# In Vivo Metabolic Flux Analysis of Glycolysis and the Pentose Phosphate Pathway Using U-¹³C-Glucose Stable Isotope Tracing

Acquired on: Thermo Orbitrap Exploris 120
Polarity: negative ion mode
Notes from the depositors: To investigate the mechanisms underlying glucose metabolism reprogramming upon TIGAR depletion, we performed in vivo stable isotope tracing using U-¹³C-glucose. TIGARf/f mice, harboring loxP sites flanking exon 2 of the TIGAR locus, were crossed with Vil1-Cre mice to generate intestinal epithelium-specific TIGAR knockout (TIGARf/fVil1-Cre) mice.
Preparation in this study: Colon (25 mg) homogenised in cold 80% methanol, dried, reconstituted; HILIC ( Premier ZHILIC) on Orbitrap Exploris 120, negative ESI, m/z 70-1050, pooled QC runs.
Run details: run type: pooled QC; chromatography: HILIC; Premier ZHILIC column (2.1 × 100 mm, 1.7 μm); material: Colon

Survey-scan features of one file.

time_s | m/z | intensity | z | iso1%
337 | 199.0013 | 2.3e5 | - | -
337 | 176.8952 | 2.0e5 | - | -
337 | 274.1044 | 6.0e5 | 1 | 12
337 | 174.0407 | 5.6e5 | - | -
337 | 254.9911 | 3.8e5 | - | -
337 | 273.9659 | 2.1e5 | - | -
337 | 156.0302 | 2.0e5 | - | -
338 | 184.9547 | 4.9e5 | - | -
338 | 85.0294 | 4.3e5 | - | -
338 | 246.9551 | 3.5e5 | 1 | 15
338 | 426.0112 | 3.0e5 | - | -
338 | 103.0400 | 2.7e5 | - | -
338 | 251.0035 | 2.2e5 | - | -
338 | 93.0206 | 8.2e5 | - | -
338 | 337.0555 | 5.2e5 | 1 | 17
338 | 145.0268 | 2.8e5 | - | -
338 | 243.0986 | 2.8e5 | - | -
338 | 160.0377 | 2.7e5 | - | -
338 | 313.0442 | 2.6e5 | - | -
339 | 195.9057 | 5.2e5 | - | -
339 | 196.9034 | 1.7e5 | - | -
339 | 429.0582 | 4.9e5 | 1 | 12
339 | 270.9680 | 4.2e5 | - | -
339 | 459.0314 | 4.2e5 | - | -
339 | 272.8831 | 2.6e5 | - | -
339 | 192.9113 | 2.3e5 | - | -
340 | 117.9287 | 3.1e5 | - | -
340 | 93.0206 | 9.0e5 | - | -
340 | 145.0268 | 3.8e5 | - | -
340 | 160.0251 | 2.8e5 | - | -
340 | 160.0376 | 2.7e5 | - | -
340 | 84.9906 | 2.3e5 | - | -
340 | 389.9769 | 2.1e5 | - | -
340 | 563.0780 | 7.1e5 | 1 | 14
340 | 230.5297 | 2.0e5 | - | -
340 | 130.0873 | 1.8e5 | - | -
340 | 172.9543 | 1.8e5 | - | -
341 | 89.0244 | 1.7e6 | - | -
341 | 75.0087 | 1.6e6 | - | -
341 | 85.0295 | 1.2e6 | - | -
341 | 577.0940 | 9.9e5 | - | -
341 | 216.8537 | 6.3e5 | - | -
341 | 273.0381 | 6.1e5 | - | -
341 | 306.9402 | 3.2e5 | - | -
341 | 591.0745 | 3.1e5 | - | -
341 | 372.9627 | 2.7e5 | - | -
341 | 302.9941 | 2.3e5 | - | -
341 | 437.0339 | 2.2e5 | - | -
341 | 218.9582 | 2.1e5 | - | -
341 | 85.0043 | 2.0e5 | - | -
341 | 493.0821 | 1.3e6 | - | -
341 | 246.0375 | 1.2e6 | 1 | 19
341 | 249.0475 | 1.1e6 | - | -
341 | 328.0342 | 1.0e6 | 1 | 9
341 | 753.0791 | 1.0e6 | - | -
341 | 543.9798 | 7.6e5 | 1 | 38
341 | 788.0143 | 6.6e5 | 1 | 51
341 | 359.9661 | 6.5e5 | - | -
341 | 517.0725 | 6.4e5 | - | -
341 | 489.0105 | 6.3e5 | - | -
341 | 451.0496 | 6.3e5 | - | -
341 | 663.0478 | 6.3e5 | - | -
341 | 542.9818 | 5.8e5 | - | -
341 | 325.0303 | 5.0e5 | - | -
341 | 173.0091 | 4.6e5 | - | -
341 | 787.0166 | 4.6e5 | - | -
341 | 180.8999 | 4.4e5 | - | -
341 | 474.9944 | 4.2e5 | - | -
341 | 1032.0490 | 4.1e5 | - | -
341 | 525.0185 | 4.0e5 | - | -
341 | 322.9937 | 4.0e5 | - | -
341 | 345.9631 | 3.7e5 | - | -
341 | 348.9725 | 3.1e5 | - | -
341 | 340.9933 | 2.8e5 | - | -
341 | 298.9471 | 2.6e5 | - | -
341 | 299.9450 | 2.1e5 | - | -
341 | 204.9989 | 1.8e5 | - | -
342 | 340.9581 | 1.4e6 | - | -
342 | 633.1199 | 1.4e6 | - | -
342 | 509.0446 | 9.6e5 | - | -
342 | 413.0253 | 9.5e5 | 1 | 12
342 | 420.9300 | 9.3e5 | - | -
342 | 544.0838 | 7.2e5 | - | -
342 | 415.0414 | 7.0e5 | - | -
342 | 435.0545 | 6.3e5 | - | -
342 | 96.9601 | 5.6e5 | - | -
342 | 529.0184 | 5.3e5 | - | -
342 | 769.0522 | 4.4e5 | - | -
342 | 358.9683 | 3.0e5 | - | -
342 | 287.9941 | 2.6e5 | - | -
342 | 306.9313 | 2.3e5 | - | -
342 | 321.0048 | 2.2e5 | - | -
342 | 509.1827 | 2.2e5 | - | -
342 | 103.0037 | 6.8e5 | - | -
342 | 246.9917 | 4.2e5 | - | -
342 | 325.0778 | 3.6e5 | - | -
342 | 207.9921 | 1.9e5 | - | -
343 | 179.8844 | 9.1e5 | - | -
343 | 296.0079 | 7.0e5 | - | -
343 | 534.1226 | 6.6e5 | - | -
343 | 731.1347 | 4.5e5 | - | -
343 | 182.9969 | 3.1e5 | - | -
343 | 375.0699 | 3.0e5 | - | -
343 | 184.9853 | 1.8e5 | - | -
343 | 197.8949 | 1.5e6 | - | -
343 | 152.9863 | 1.4e6 | - | -
343 | 462.9267 | 9.4e5 | - | -
343 | 213.9082 | 6.4e5 | - | -
343 | 547.1213 | 4.7e5 | - | -
343 | 462.0666 | 4.1e5 | - | -
343 | 98.9490 | 2.9e5 | - | -
343 | 212.9104 | 2.5e5 | - | -
343 | 250.8662 | 2.4e5 | - | -
343 | 293.1788 | 2.1e5 | - | -
343 | 166.9751 | 1.9e5 | - | -
344 | 447.8176 | 1.8e6 | - | -
344 | 487.0995 | 1.4e6 | 1 | 18
344 | 348.8430 | 8.2e5 | - | -
344 | 683.0538 | 6.1e5 | - | -
344 | 236.9026 | 5.2e5 | - | -
344 | 198.9179 | 4.1e5 | - | -
344 | 330.8794 | 4.0e5 | - | -
344 | 781.0302 | 2.9e5 | - | -
344 | 138.9801 | 2.9e5 | - | -
344 | 232.9023 | 2.9e5 | - | -
344 | 350.8383 | 2.8e5 | - | -
344 | 448.9110 | 2.7e5 | - | -
344 | 331.8303 | 2.5e5 | - | -
344 | 133.0261 | 2.4e5 | - | -
344 | 168.9205 | 2.2e5 | - | -
344 | 512.8226 | 1.6e6 | - | -
344 | 446.8199 | 1.1e6 | - | -
344 | 278.9496 | 1.1e6 | - | -
344 | 349.8409 | 9.8e5 | - | -
344 | 390.9000 | 8.4e5 | - | -
344 | 326.9886 | 8.3e5 | - | -
344 | 314.9052 | 6.4e5 | - | -
344 | 316.8689 | 6.1e5 | - | -
344 | 334.8796 | 6.1e5 | - | -
344 | 448.8149 | 4.6e5 | - | -
344 | 196.9507 | 3.8e5 | - | -
344 | 174.9469 | 3.6e5 | - | -
344 | 251.8640 | 2.7e5 | - | -
344 | 544.7963 | 2.1e5 | - | -
344 | 260.9391 | 1.7e5 | - | -
345 | 322.0445 | 1.2e6 | - | -
345 | 216.9284 | 6.6e5 | - | -
345 | 711.1162 | 3.8e5 | - | -
345 | 488.8769 | 3.7e5 | - | -
345 | 80.9633 | 3.2e5 | - | -
345 | 509.9880 | 2.1e5 | - | -
345 | 298.8582 | 1.9e5 | - | -
345 | 275.0216 | 5.5e5 | - | -
345 | 109.0155 | 2.7e5 | - | -
345 | 331.9479 | 2.0e5 | - | -
345 | 370.0543 | 1.6e6 | 1 | 14
345 | 523.9990 | 8.8e5 | - | -
345 | 545.9812 | 6.2e5 | - | -
345 | 145.0268 | 6.0e5 | - | -
345 | 160.0376 | 4.8e5 | - | -
345 | 579.9182 | 4.2e5 | - | -
345 | 96.0203 | 4.2e5 | - | -
345 | 80.0016 | 3.9e5 | - | -
345 | 84.9906 | 3.6e5 | - | -
345 | 146.0346 | 3.5e5 | - | -
345 | 104.0128 | 2.0e5 | - | -
346 | 72.9931 | 1.2e6 | - | -
346 | 678.8930 | 8.5e5 | 1 | 24
346 | 541.9627 | 7.5e5 | - | -
346 | 580.9169 | 7.3e5 | 1 | 42
346 | 677.8954 | 4.8e5 | - | -
346 | 643.9542 | 2.2e5 | - | -
346 | 560.1403 | 1.5e6 | 1 | 25
346 | 134.0472 | 9.2e5 | - | -
346 | 542.9614 | 8.0e5 | 1 | 42
346 | 992.0768 | 5.5e5 | - | -
346 | 231.0275 | 5.3e5 | - | -
346 | 279.5665 | 5.2e5 | - | -
346 | 817.9191 | 3.1e5 | - | -
346 | 508.0124 | 2.1e5 | - | -
347 | 201.0709 | 1.4e6 | 1 | 15
347 | 323.0287 | 1.1e6 | - | -
347 | 535.0840 | 6.2e5 | 2 | 56
347 | 563.0315 | 5.8e5 | - | -
347 | 685.0060 | 5.8e5 | - | -
347 | 583.1983 | 4.6e5 | 2 | 68
347 | 204.9990 | 4.3e5 | - | -
347 | 144.0315 | 3.4e5 | - | -
347 | 92.0128 | 2.2e5 | - | -
347 | 448.0037 | 2.2e5 | - | -
347 | 637.0579 | 5.4e5 | - | -
347 | 312.0030 | 3.7e5 | - | -
347 | 141.2635 | 2.4e5 | - | -
347 | 279.2329 | 2.2e5 | - | -
347 | 259.0135 | 2.1e5 | - | -
348 | 535.0369 | 1.6e6 | 1 | 18
348 | 161.0217 | 4.5e5 | - | -
348 | 135.0424 | 3.9e5 | - | -
348 | 119.0237 | 3.4e5 | - | -
348 | 848.0930 | 2.0e5 | - | -
348 | 791.9518 | 2.0e5 | - | -
348 | 93.0206 | 1.6e6 | - | -
348 | 308.0054 | 1.1e6 | - | -
348 | 519.0405 | 1.1e6 | - | -
348 | 192.0179 | 8.0e5 | - | -
348 | 289.9947 | 7.7e5 | - | -
348 | 632.0996 | 7.3e5 | - | -
348 | 399.0462 | 5.8e5 | - | -
348 | 730.0762 | 4.2e5 | - | -
348 | 120.9809 | 3.9e5 | - | -
348 | 405.9823 | 3.7e5 | - | -
348 | 133.0266 | 3.6e5 | - | -
348 | 121.0156 | 3.2e5 | - | -
348 | 118.0159 | 3.2e5 | - | -
348 | 617.0173 | 2.1e5 | - | -
348 | 136.0265 | 1.9e5 | - | -
348 | 265.9481 | 1.9e5 | - | -
348 | 452.0476 | 7.8e5 | - | -
348 | 340.9368 | 3.4e5 | - | -
348 | 483.0302 | 3.2e5 | - | -
348 | 363.9249 | 2.7e5 | - | -
348 | 364.9229 | 2.4e5 | - | -
348 | 673.9352 | 2.1e5 | - | -
348 | 828.0539 | 2.1e5 | - | -
348 | 227.0230 | 1.9e5 | - | -
348 | 329.9873 | 1.9e5 | - | -
349 | 197.8949 | 1.5e6 | 1 | 11
349 | 298.0238 | 8.9e5 | 1 | 13
349 | 501.0424 | 6.4e5 | - | -
349 | 226.0391 | 5.4e5 | - | -
349 | 280.0131 | 4.0e5 | - | -
349 | 254.0340 | 3.9e5 | - | -
349 | 198.8931 | 3.9e5 | - | -
349 | 149.9866 | 3.0e5 | - | -
349 | 470.0584 | 2.7e5 | - | -
349 | 236.0233 | 2.2e5 | - | -
349 | 161.0455 | 2.0e5 | - | -
349 | 179.8844 | 7.7e5 | - | -
349 | 409.0431 | 6.6e5 | 1 | 18
349 | 194.9004 | 5.9e5 | - | -
349 | 208.0285 | 4.1e5 | - | -
349 | 296.8200 | 4.0e5 | - | -
349 | 176.8898 | 3.3e5 | - | -
349 | 166.0179 | 3.0e5 | - | -
349 | 391.0322 | 2.7e5 | - | -
349 | 560.8763 | 2.2e5 | - | -
349 | 462.9000 | 2.0e5 | - | -
349 | 296.8946 | 1.8e5 | - | -
350 | 519.0525 | 1.5e6 | - | -
350 | 356.9998 | 1.0e6 | - | -
350 | 116.9285 | 6.7e5 | - | -
350 | 563.0441 | 3.7e5 | 2 | 112
350 | 268.9160 | 3.3e5 | - | -
350 | 306.9397 | 2.5e5 | - | -
350 | 170.9391 | 2.4e5 | - | -
350 | 207.0146 | 2.1e5 | - | -
350 | 180.8826 | 1.8e5 | - | -
350 | 392.8830 | 5.4e5 | - | -
350 | 391.8855 | 2.1e5 | - | -
351 | 116.9829 | 5.2e5 | - | -
351 | 105.0193 | 4.5e5 | - | -
351 | 161.0217 | 3.2e5 | - | -
351 | 160.0377 | 3.2e5 | - | -
351 | 391.0550 | 2.5e5 | - | -
351 | 335.9656 | 2.4e5 | - | -
351 | 420.0214 | 2.2e5 | - | -
351 | 112.0516 | 1.1e6 | - | -
351 | 134.0472 | 6.1e5 | - | -
351 | 96.0203 | 3.3e5 | - | -
351 | 434.9276 | 3.1e5 | - | -
351 | 259.9706 | 3.0e5 | - | -
351 | 439.0896 | 2.6e5 | - | -
351 | 84.9906 | 2.5e5 | - | -
351 | 618.0036 | 2.4e5 | - | -
351 | 463.0638 | 2.3e5 | - | -
351 | 142.0161 | 1.8e5 | - | -
351 | 237.9886 | 1.3e6 | - | -
351 | 281.0309 | 1.1e6 | - | -
351 | 219.9781 | 9.4e5 | - | -
351 | 435.9253 | 5.4e5 | - | -
351 | 478.9676 | 5.4e5 | 1 | 21
351 | 256.9504 | 4.4e5 | - | -
351 | 154.9656 | 4.4e5 | - | -
351 | 802.0652 | 3.8e5 | - | -
351 | 661.0461 | 3.6e5 | - | -
351 | 477.9697 | 3.0e5 | - | -
351 | 217.9891 | 2.8e5 | - | -
351 | 759.0227 | 2.6e5 | - | -
351 | 379.0078 | 2.5e5 | - | -
351 | 520.0267 | 2.4e5 | - | -
351 | 943.0838 | 2.2e5 | - | -
351 | 900.0423 | 2.1e5 | - | -
351 | 318.9868 | 2.0e5 | - | -
351 | 704.0883 | 1.8e5 | - | -
351 | 241.9600 | 1.8e5 | - | -
352 | 303.0127 | 4.0e5 | - | -
352 | 239.9369 | 2.9e5 | - | -
352 | 255.9526 | 2.4e5 | - | -
352 | 806.2338 | 2.0e5 | - | -
352 | 665.2150 | 2.0e5 | - | -
352 | 87.0087 | 8.1e5 | - | -
352 | 145.0268 | 3.8e5 | - | -
353 | 586.0591 | 1.4e6 | 1 | 19
353 | 93.0206 | 1.0e6 | - | -
353 | 444.0911 | 3.2e5 | 1 | 42
353 | 135.0424 | 3.0e5 | - | -
353 | 80.0015 | 2.6e5 | - | -
353 | 214.9289 | 2.1e5 | - | -
353 | 642.9900 | 2.0e5 | 1 | 56
353 | 126.9493 | 2.0e5 | - | -
353 | 261.0380 | 7.1e5 | 1 | 8
353 | 368.9992 | 3.0e5 | - | -
354 | 75.0087 | 4.5e5 | - | -
354 | 621.0372 | 4.4e5 | 1 | 24
354 | 124.0071 | 2.3e5 | - | -
354 | 209.0302 | 1.8e5 | - | -
354 | 358.9476 | 1.1e6 | 1 | 17
354 | 138.9706 | 1.0e6 | - | -
354 | 94.9808 | 5.0e5 | - | -
354 | 199.0013 | 4.1e5 | - | -
354 | 134.8945 | 3.2e5 | - | -
354 | 356.9995 | 3.2e5 | - | -
354 | 519.0519 | 2.8e5 | - | -
354 | 583.1989 | 2.4e5 | 2 | 65
355 | 549.0626 | 3.8e5 | - | -
355 | 579.0730 | 2.4e5 | - | -
355 | 116.9285 | 1.3e6 | - | -
355 | 75.0087 | 7.8e5 | - | -
356 | 124.0074 | 1.6e6 | - | -
356 | 112.0516 | 8.9e5 | - | -
356 | 282.0289 | 4.3e5 | - | -
356 | 306.9399 | 2.8e5 | - | -
356 | 80.0016 | 2.3e5 | - | -
356 | 319.0437 | 1.0e6 | 1 | 13
356 | 197.8949 | 6.2e5 | 1 | 11
356 | 418.9683 | 4.6e5 | 1 | 34
356 | 274.8722 | 4.3e5 | - | -
356 | 160.0376 | 3.8e5 | - | -
356 | 145.0268 | 3.7e5 | - | -
356 | 522.9551 | 3.1e5 | - | -
356 | 161.0217 | 2.6e5 | - | -
356 | 121.0155 | 2.1e5 | - | -
356 | 84.9906 | 2.1e5 | - | -
356 | 600.9310 | 2.0e5 | 1 | 32
356 | 655.8662 | 1.9e5 | - | -
356 | 133.0266 | 1.8e5 | - | -
357 | 502.9200 | 1.3e6 | 1 | 24
357 | 191.9838 | 6.2e5 | - | -
357 | 806.9966 | 5.0e5 | - | -
357 | 458.9145 | 4.7e5 | - | -
357 | 557.8894 | 3.1e5 | 1 | 43
357 | 323.0286 | 2.9e5 | - | -
357 | 460.9108 | 2.8e5 | - | -
357 | 302.0646 | 2.6e5 | - | -
357 | 207.0146 | 2.2e5 | - | -
357 | 556.8912 | 2.1e5 | - | -
357 | 431.4534 | 2.0e5 | - | -
357 | 457.1006 | 1.0e6 | 1 | 16
357 | 766.0526 | 1.0e6 | 1 | 22
357 | 459.9123 | 5.7e5 | - | -
357 | 424.9772 | 4.4e5 | - | -
357 | 519.9338 | 4.1e5 | 1 | 33
357 | 435.1189 | 3.5e5 | - | -
357 | 480.9706 | 2.8e5 | - | -
357 | 179.8844 | 2.6e5 | - | -
357 | 518.9352 | 2.6e5 | - | -
357 | 456.1043 | 2.2e5 | - | -
357 | 439.0899 | 2.0e5 | - | -
358 | 168.9904 | 1.6e6 | 1 | 5
358 | 268.9159 | 1.0e6 | 1 | 11
358 | 725.1086 | 6.5e5 | 1 | 26
358 | 461.9759 | 5.7e5 | 1 | 16
358 | 165.0404 | 3.9e5 | - | -
358 | 384.0327 | 2.5e5 | - | -
358 | 111.0199 | 1.8e5 | - | -
358 | 189.0516 | 6.7e5 | - | -
358 | 216.8537 | 5.4e5 | - | -
358 | 482.0100 | 2.2e5 | - | -
358 | 417.9703 | 2.0e5 | - | -
358 | 516.9453 | 2.0e5 | 1 | 39
359 | 565.0475 | 3.5e5 | 1 | 18
359 | 195.9057 | 3.0e5 | - | -
359 | 272.8833 | 2.1e5 | - | -
359 | 203.0673 | 1.9e5 | - | -
359 | 213.9082 | 3.7e5 | - | -
360 | 387.1173 | 6.3e5 | 1 | 16
360 | 160.0377 | 3.1e5 | - | -
361 | 132.0302 | 5.2e5 | - | -
361 | 190.9859 | 2.2e5 | - | -
361 | 116.0070 | 3.6e5 | - | -
361 | 178.0720 | 2.2e5 | - | -
361 | 121.0156 | 1.9e5 | - | -
362 | 71.0138 | 1.6e6 | - | -
362 | 93.0206 | 9.2e5 | - | -
362 | 147.0298 | 4.2e5 | - | -
362 | 145.0268 | 3.2e5 | - | -
362 | 84.9906 | 2.4e5 | - | -
362 | 96.0203 | 2.1e5 | - | -
362 | 80.0016 | 2.0e5 | - | -
362 | 608.2119 | 6.7e5 | 1 | 25
